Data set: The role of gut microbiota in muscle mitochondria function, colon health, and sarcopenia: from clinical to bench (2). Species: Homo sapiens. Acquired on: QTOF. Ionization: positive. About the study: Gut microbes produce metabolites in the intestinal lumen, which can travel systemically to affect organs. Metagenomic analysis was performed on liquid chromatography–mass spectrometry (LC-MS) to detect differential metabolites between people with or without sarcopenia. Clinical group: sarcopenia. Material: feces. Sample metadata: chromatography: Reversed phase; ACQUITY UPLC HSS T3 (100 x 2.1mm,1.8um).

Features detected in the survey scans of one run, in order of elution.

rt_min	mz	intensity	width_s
0.16	158.963	2.9e2	2
0.22	925.013	2.8e2	4
0.33	959.958	3.4e2	3
0.45	694.139	2.5e2	3
0.46	959.961	3.2e2	14
0.59	130.159	3.5e2	10
0.61	925.014	2.4e2	4
0.62	158.963	2.8e2	4
0.68	426.983	9.6e2	2
0.69	524.959	1.3e3	3
0.69	139.915	1.2e3	3
0.69	207.050	1.2e3	3
0.69	442.957	1.1e3	4
0.69	508.985	8.9e2	2
0.69	189.160	8.3e2	4
0.69	327.904	8.3e2	2
0.69	351.001	6.4e2	2
0.69	285.893	5.8e2	3
0.69	279.953	5.6e2	6
0.69	371.056	4.2e2	3
0.70	530.980	1.2e3	2
0.70	540.934	1.1e3	4
0.70	628.957	8.4e2	2
0.70	220.941	7.7e2	3
0.70	622.936	6.5e2	3
0.70	384.947	5.1e2	2
0.70	704.939	4.6e2	2
0.70	387.030	4.4e2	2
0.71	644.930	1.4e3	2
0.71	414.896	1.3e3	2
0.71	660.903	1.1e3	2
0.71	332.893	1.1e3	2
0.71	594.875	8.0e2	2
0.71	580.900	7.7e2	2
0.71	726.932	7.6e2	2
0.71	742.907	7.4e2	2
0.71	564.927	6.6e2	2
0.71	400.920	6.3e2	2
0.71	482.924	6.2e2	2
0.71	720.913	4.7e2	2
